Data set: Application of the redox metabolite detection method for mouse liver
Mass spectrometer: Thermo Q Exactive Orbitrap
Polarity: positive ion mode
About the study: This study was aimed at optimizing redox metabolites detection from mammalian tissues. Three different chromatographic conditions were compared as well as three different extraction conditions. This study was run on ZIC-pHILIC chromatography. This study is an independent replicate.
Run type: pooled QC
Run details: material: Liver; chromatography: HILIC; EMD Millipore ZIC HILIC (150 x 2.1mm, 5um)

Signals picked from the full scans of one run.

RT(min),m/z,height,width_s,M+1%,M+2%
0.17,74.097,4.6e7,6,-,-
0.22,74.096,4.3e7,12,-,-
0.22,130.159,2.3e6,9,-,-
0.29,74.080,7.4e4,29,-,-
0.37,130.159,2.4e6,11,-,-
0.59,74.097,2.8e7,6,-,-
0.64,74.096,2.6e7,11,-,-
0.79,74.096,2.2e7,15,-,-
1.05,74.096,1.9e7,26,-,-
1.05,130.159,3.6e6,74,-,-
1.07,74.098,2.9e5,14,-,-
1.47,74.096,1.4e7,18,-,-
1.75,74.096,1.1e7,20,-,-
1.75,385.273,1.5e5,8,-,-
1.75,339.289,1.5e5,9,-,-
1.75,339.311,8.3e4,78,-,-
1.78,627.534,4.4e5,9,40,-
1.78,904.589,3.8e5,9,61,-
1.78,812.544,3.4e5,12,45,-
1.78,84.283,1.7e5,10,-,-
1.78,887.563,1.6e5,8,64,-
1.78,930.424,1.6e5,8,66,-
1.78,577.518,1.4e5,8,46,-
1.78,876.557,1.1e5,14,45,-
1.78,784.510,1.0e5,12,-,-
1.78,337.273,9.4e4,8,-,-
1.78,902.576,7.0e4,6,-,-
1.80,836.542,2.9e5,10,53,-
1.80,790.533,2.5e5,5,-,-
1.80,86.950,2.3e5,6,-,-
1.80,610.539,2.0e5,9,40,-
1.80,599.502,1.6e5,8,-,-
1.80,808.511,1.4e5,9,60,-
1.80,636.555,1.3e5,9,49,-
1.80,638.570,1.3e5,9,-,-
1.80,575.502,1.2e5,9,-,-
1.80,658.539,1.1e5,12,-,-
1.80,776.231,9.9e4,7,-,-
1.80,902.393,8.5e4,6,-,-
1.80,576.465,7.5e4,7,-,-
1.80,885.365,6.8e4,6,-,-
1.83,764.520,1.8e6,13,51,-
1.83,740.521,9.2e5,15,46,29
1.83,768.552,8.8e5,16,42,26
1.83,766.535,7.7e5,13,47,-
1.83,89.617,5.3e5,13,-,-
1.83,762.505,2.0e5,12,49,-
1.83,531.407,1.6e5,10,-,-
1.83,874.577,1.5e5,13,53,-
1.83,906.567,1.3e5,10,-,-
1.83,702.211,1.3e5,9,-,-
1.83,634.539,1.2e5,12,-,-
1.83,628.192,1.2e5,9,57,-
1.83,554.175,1.1e5,7,-,-
1.85,806.567,2.0e7,13,51,29
1.85,780.551,3.1e6,15,44,-
1.85,834.599,2.3e6,15,51,21
1.85,832.583,2.2e6,13,54,-
1.85,804.552,1.2e6,13,58,-
1.85,830.568,6.9e5,12,63,-
1.85,89.618,6.5e5,13,-,-
1.85,814.558,5.0e5,13,51,-
1.85,838.557,4.6e5,13,47,-
1.85,816.573,3.5e5,12,45,-
1.85,716.521,3.5e5,13,48,-
1.85,772.546,3.4e5,12,57,-
1.85,89.730,3.2e5,13,-,-
1.85,754.537,2.8e5,13,36,-
1.85,828.547,2.8e5,18,49,-
1.85,818.591,2.8e5,13,37,51
1.85,89.728,2.6e5,13,-,-
1.85,778.535,2.3e5,13,-,-
1.85,738.506,2.1e5,13,47,-
1.85,796.581,2.1e5,15,46,-
1.85,87.175,2.0e5,7,-,-
1.85,371.100,1.7e5,10,-,-
1.85,610.183,1.7e5,13,62,36
1.85,794.564,1.6e5,15,56,-
1.85,87.398,1.2e5,18,-,-
1.85,860.528,9.1e4,15,-,-
1.85,86.728,8.7e4,10,-,-
1.85,90.065,7.4e4,19,-,-
1.85,772.511,7.1e4,9,-,-
1.85,92.509,7.1e4,9,-,-
1.85,389.111,6.9e4,10,-,-
1.88,758.567,3.5e7,15,46,-
1.88,782.567,1.9e7,15,47,-
1.88,760.581,1.4e7,16,38,10
1.88,784.582,8.4e6,15,42,-
1.88,786.598,6.3e6,18,48,16
1.88,810.599,4.5e6,16,49,23
1.88,756.552,3.7e6,13,49,-
1.88,732.552,2.2e6,15,48,-
1.88,84.285,1.2e6,15,-,-
1.88,790.560,1.2e6,12,47,31
1.88,84.283,9.3e5,15,-,-
1.88,86.952,6.2e5,12,-,-
1.88,84.396,5.5e5,12,-,-
1.88,86.950,4.8e5,15,-,-
1.88,788.544,4.7e5,12,45,-
1.88,730.537,4.7e5,13,48,-
1.88,846.547,4.6e5,13,52,-
1.88,870.546,4.4e5,10,46,-
1.88,878.535,3.7e5,12,46,-
1.88,84.509,3.6e5,16,-,-
1.88,772.582,3.3e5,16,38,28
1.88,87.063,2.9e5,15,-,-
1.88,902.537,2.5e5,15,57,-
1.88,746.567,2.4e5,15,62,-
1.88,854.566,2.2e5,12,49,51
1.88,87.061,2.2e5,15,-,-
1.88,872.560,2.1e5,12,42,-
1.88,774.561,2.1e5,12,37,-
1.88,87.399,1.9e5,15,-,-
1.88,934.526,1.6e5,13,55,-
1.88,844.529,1.5e5,15,42,-
1.88,84.620,1.5e5,18,-,-
1.88,90.066,1.3e5,15,-,-
1.88,842.587,1.3e5,13,-,-
1.88,822.555,1.3e5,15,-,-
1.88,798.527,1.3e5,12,-,-
1.88,89.842,1.3e5,12,-,-
1.88,798.562,1.2e5,13,-,-
1.88,684.201,1.2e5,16,68,-
1.88,223.063,1.1e5,12,-,-
1.88,84.507,1.1e5,15,-,-
1.88,84.061,1.0e5,13,-,-
1.88,84.619,1.0e5,18,-,-
1.88,87.287,1.0e5,12,-,-
1.88,800.577,9.9e4,13,-,-
1.88,758.220,9.9e4,16,-,-
1.88,794.603,9.6e4,15,75,-
1.88,84.059,9.0e4,12,-,-
1.88,89.840,7.9e4,13,-,-
1.88,87.173,7.7e4,13,-,-
1.88,796.545,7.5e4,7,-,-
1.88,81.394,7.3e4,12,-,-
1.88,86.726,7.1e4,12,-,-
1.88,896.560,7.1e4,7,-,-
1.90,734.568,1.1e6,19,42,13
1.90,184.073,3.9e5,19,-,-
1.90,84.395,3.8e5,16,-,-
1.90,744.553,3.3e5,16,51,-
1.90,793.554,1.7e5,15,-,-
1.90,125.000,1.0e5,15,-,-
1.90,868.531,9.8e4,12,73,-
1.90,297.082,9.8e4,10,-,-
1.90,304.175,9.0e4,36,-,-
1.90,87.511,9.0e4,15,-,-
1.92,393.285,4.0e6,13,23,3
1.92,537.165,1.2e5,27,-,-
1.92,774.525,1.0e5,13,-,-
1.92,779.539,9.3e4,18,-,-
1.92,338.341,7.9e4,22,-,-
1.92,820.542,6.8e4,13,-,-
1.95,449.348,3.2e6,12,29,4
1.95,376.258,1.5e6,10,22,-
1.95,421.317,1.3e6,12,26,-
1.95,703.573,9.1e5,19,43,13
1.95,789.615,3.5e5,21,23,-
1.95,814.623,1.5e5,21,-,-
1.95,813.681,1.4e5,25,68,-
1.95,606.376,1.1e5,16,-,-
1.95,886.544,9.1e4,15,-,-
1.95,759.499,8.8e4,12,-,-
1.95,369.351,7.8e4,27,-,-
1.95,776.576,7.6e4,10,-,-
1.95,636.422,7.4e4,12,-,-
1.95,798.597,7.0e4,10,-,-
1.97,74.096,1.0e7,12,-,-
1.97,650.437,2.0e5,12,35,-
1.97,636.386,1.9e5,16,-,-
1.97,676.417,1.8e5,13,58,-
1.97,787.664,1.1e5,27,-,-
1.97,731.605,9.8e4,19,-,-
1.97,608.391,9.6e4,9,-,-
1.97,620.391,9.6e4,9,-,-
1.97,706.537,8.1e4,19,63,-
2.00,84.507,1.1e5,22,-,-
2.00,622.407,9.9e4,15,-,-
2.00,526.292,9.6e4,14,-,-
2.00,583.323,9.0e4,15,-,-
2.00,785.649,8.2e4,19,-,-
2.02,502.292,1.2e5,12,-,-
2.02,650.402,1.1e5,15,-,-
2.02,552.402,1.0e5,9,-,-
2.05,482.324,3.4e5,18,-,-
2.05,580.360,2.5e5,18,42,-
2.05,594.376,1.6e5,18,-,-
2.05,454.388,1.1e5,15,-,-
2.05,637.389,7.7e4,12,-,-
2.07,524.371,3.4e6,15,26,5
2.07,520.340,1.0e6,15,31,-
2.07,522.355,9.8e5,16,28,-
2.07,544.339,4.1e5,13,28,-
2.07,568.339,2.6e5,14,26,-
2.07,480.308,1.7e5,13,-,-
2.07,426.357,1.6e5,16,28,-
2.07,428.373,1.4e5,18,31,-
2.07,510.355,8.7e4,13,-,-
